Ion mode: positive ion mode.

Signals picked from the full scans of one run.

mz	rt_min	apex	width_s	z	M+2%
488.170	13.23	2.0e1	7	-	-
489.167	13.24	3.3e1	5	-	-
158.958	13.24	2.5e1	6	-	-
491.168	13.25	9.5e1	7	1	43
184.987	13.27	4.2e1	7	-	-
111.519	13.28	4.7e1	48	-	-
515.313	13.29	5.0e1	4	1	-
313.267	13.29	3.9e1	4	-	-
491.164	13.30	6.5e1	6	-	-
140.996	13.30	2.6e1	11	-	-
313.273	13.30	2.3e1	5	-	-
158.963	13.33	3.4e1	14	-	-
145.954	13.34	2.1e1	9	-	-
184.985	13.35	4.9e1	8	-	-
113.963	13.35	2.0e1	19	-	-
186.983	13.37	3.1e1	5	-	-
261.220	13.37	3.0e1	6	-	-
335.260	13.39	2.8e1	6	-	-
141.984	13.39	3.5e1	5	-	-
143.963	13.42	3.8e1	8	-	-
243.886	13.44	2.5e1	12	-	-
376.319	13.44	2.1e1	3	-	-
336.323	13.45	5.5e1	5	-	-
511.226	13.48	4.3e1	3	-	-
182.959	13.48	2.4e1	8	-	-
527.234	13.48	2.1e1	4	-	-
973.444	13.48	2.0e1	5	1	-
685.117	13.50	2.8e1	13	-	-
271.092	13.51	6.5e1	11	2	-
473.264	13.52	5.5e1	12	1	-
291.109	13.52	2.4e1	6	-	-
641.101	13.52	2.2e1	9	-	-
917.510	13.53	6.7e1	10	-	-
529.373	13.53	5.3e1	8	-	-
991.548	13.53	5.2e1	10	-	-
140.993	13.53	2.6e1	5	-	-
537.187	13.54	7.6e1	10	-	-
512.219	13.54	5.6e1	10	2	-
291.602	13.54	4.7e1	9	-	-
184.988	13.54	4.1e1	5	-	-
781.312	13.54	3.2e1	8	2	-
540.187	13.55	9.4e1	15	-	-
290.606	13.55	9.4e1	16	-	-
304.973	13.55	6.7e1	8	-	-
712.191	13.55	3.4e1	4	-	-
1121.379	13.55	3.0e1	8	-	-
539.677	13.55	2.5e1	10	-	-
269.090	13.55	2.3e1	12	-	-
887.495	13.55	2.0e1	2	-	-
491.273	13.56	6.5e1	11	1	-
336.325	13.56	6.2e1	4	-	-
528.326	13.56	5.3e1	8	-	-
780.318	13.56	3.3e1	8	-	-
1013.530	13.56	2.0e1	6	-	-
713.197	13.56	5.3e1	8	1	-
1504.689	13.56	3.8e1	8	1	-
1009.480	13.56	2.3e1	6	-	-
1043.432	13.56	2.1e1	6	1	-
582.193	13.56	2.0e1	7	-	-
711.202	13.57	9.2e1	10	-	-
536.185	13.57	5.1e1	15	-	-
1019.443	13.57	4.8e1	9	-	-
509.283	13.57	4.7e1	9	-	-
542.189	13.57	4.2e1	11	-	-
639.109	13.57	3.3e1	8	-	-
1025.443	13.57	2.6e1	11	-	-
291.105	13.57	2.5e1	7	-	-
541.330	13.57	2.3e1	4	-	-
521.227	13.57	2.1e1	8	-	-
537.676	13.57	2.0e1	5	-	-
300.973	13.58	3.8e1	15	-	-
639.120	13.58	3.3e1	11	-	-
939.487	13.58	2.1e1	5	-	-
1123.373	13.58	2.1e1	7	-	-
270.591	13.59	4.6e1	4	-	-
543.169	13.59	2.6e1	8	-	-
304.969	13.60	6.5e1	4	-	-
578.188	13.60	5.8e1	14	-	-
538.184	13.60	3.5e1	13	-	-
101.070	13.60	2.0e1	16	-	-
417.235	13.62	4.8e1	4	-	-
531.265	13.62	3.0e1	10	-	-
512.719	13.62	2.3e1	4	-	-
988.524	13.63	5.9e1	3	-	-
991.534	13.63	2.2e1	3	-	-
184.985	13.64	4.6e1	4	-	-
534.286	13.66	2.6e1	4	-	-
917.517	13.67	4.1e1	5	-	-
184.987	13.67	4.9e1	3	-	-
302.973	13.69	7.8e1	5	-	-
457.228	13.69	3.5e1	7	1	-
243.881	13.69	2.5e1	9	-	-
145.953	13.69	2.3e1	7	-	-
141.984	13.70	3.3e1	16	-	-
186.975	13.70	2.9e1	7	-	-
542.189	13.70	2.1e1	4	-	-
337.271	13.71	8.5e1	10	-	-
418.242	13.71	3.0e1	14	-	-
101.069	13.71	2.1e1	12	-	-
335.128	13.72	2.1e1	4	-	-
277.214	13.72	7.1e1	6	-	-
333.133	13.72	3.7e1	4	-	-
417.238	13.73	8.8e1	17	-	-
607.248	13.73	6.0e1	3	-	-
482.320	13.75	3.9e1	4	-	-
110.017	13.75	2.1e1	17	-	-
376.321	13.76	4.3e1	5	1	-
545.379	13.78	4.6e1	4	-	-
747.430	13.79	3.3e1	4	-	-
241.888	13.80	2.1e1	12	-	-
111.519	13.81	5.7e1	76	-	-
141.981	13.81	4.2e1	8	-	-
182.963	13.81	2.7e1	8	-	-
280.263	13.82	4.6e1	3	-	-
263.235	13.83	4.5e1	11	-	-
747.437	13.85	3.2e1	4	-	-
336.316	13.86	2.6e1	2	-	-
457.231	13.87	2.9e1	6	-	-
385.286	13.87	2.4e1	2	-	-
115.965	13.88	3.0e1	28	-	-
141.985	13.93	3.8e1	10	-	-
140.997	13.93	3.6e1	7	-	-
186.979	13.93	3.2e1	5	-	-
311.259	13.94	4.2e1	5	-	-
145.956	13.94	2.8e1	12	-	-
245.884	13.94	2.1e1	5	-	-
140.994	13.96	4.2e1	7	-	-
508.337	13.97	4.6e1	4	-	-
457.222	13.97	2.2e1	7	-	-
243.883	13.98	4.1e1	38	-	-
112.516	13.98	3.5e1	30	-	-
633.418	13.98	2.9e1	5	-	-
182.965	13.99	3.3e1	6	-	-
618.417	14.00	2.4e1	4	-	-
616.408	14.00	2.4e1	5	-	-
599.404	14.00	6.3e1	5	-	-
615.407	14.00	2.7e1	3	-	-
550.381	14.01	4.9e1	5	-	-
145.953	14.02	2.4e1	6	-	-
184.987	14.03	6.1e1	9	-	-
143.961	14.04	6.4e1	18	-	-
113.014	14.04	3.3e1	17	-	-
140.991	14.05	4.0e1	4	-	-
186.980	14.05	3.8e1	9	-	-
383.240	14.07	2.6e1	4	-	-
557.128	14.07	2.2e1	3	-	-
245.226	14.08	7.3e1	4	1	-
356.291	14.08	3.2e1	4	-	-
311.260	14.08	2.3e1	4	-	-
452.388	14.11	3.2e1	5	-	-
182.962	14.13	3.0e1	6	-	-
610.365	14.14	6.8e1	5	-	-
417.233	14.14	4.2e1	7	-	-
457.230	14.14	3.2e1	12	-	-
610.357	14.15	7.3e1	5	-	-
332.145	14.15	5.4e1	4	-	-
635.353	14.15	3.3e1	3	-	-
717.297	14.15	2.5e1	5	-	-
209.155	14.15	2.4e1	4	-	-
715.310	14.15	2.3e1	3	-	-
281.242	14.16	5.2e1	4	-	-
301.211	14.16	3.3e1	3	-	-
309.102	14.16	3.3e1	5	-	-
235.168	14.16	3.2e1	4	-	-
109.099	14.16	3.0e1	4	-	-
227.043	14.16	2.1e1	4	-	-
115.966	14.16	2.2e1	5	-	-
1047.594	14.18	4.7e1	3	-	-
1045.616	14.18	4.6e1	4	-	-
112.516	14.18	3.3e1	18	-	-
487.341	14.20	3.9e1	8	-	-
569.329	14.20	2.3e1	6	-	-
628.338	14.21	3.1e1	4	-	-
727.392	14.21	2.4e1	5	-	-
1097.642	14.21	2.0e1	5	-	-
385.687	14.22	8.9e1	8	-	-
738.419	14.22	7.7e1	5	2	-
273.078	14.22	7.3e1	5	-	-
691.394	14.22	6.4e1	5	-	-
765.384	14.22	6.0e1	8	-	-
867.308	14.22	5.7e1	8	1	-
505.347	14.22	5.6e1	5	-	-
749.411	14.22	5.4e1	8	1	-
725.405	14.22	4.8e1	4	-	-
661.333	14.22	4.3e1	3	-	-
737.928	14.22	4.1e1	5	-	-
1450.885	14.22	4.1e1	3	-	-
731.443	14.22	3.2e1	6	-	-
833.303	14.22	3.0e1	5	1	-
798.523	14.22	3.0e1	3	-	-
514.389	14.22	2.7e1	3	-	-
871.291	14.22	2.7e1	6	-	-
806.381	14.22	7.9e1	7	1	-
831.288	14.22	5.2e1	5	-	-
816.369	14.22	4.8e1	7	-	-
465.316	14.22	4.4e1	4	-	-
650.393	14.22	4.2e1	2	-	-
489.359	14.22	4.0e1	3	-	-
1097.137	14.22	4.0e1	4	-	-
1451.381	14.22	3.5e1	3	-	-
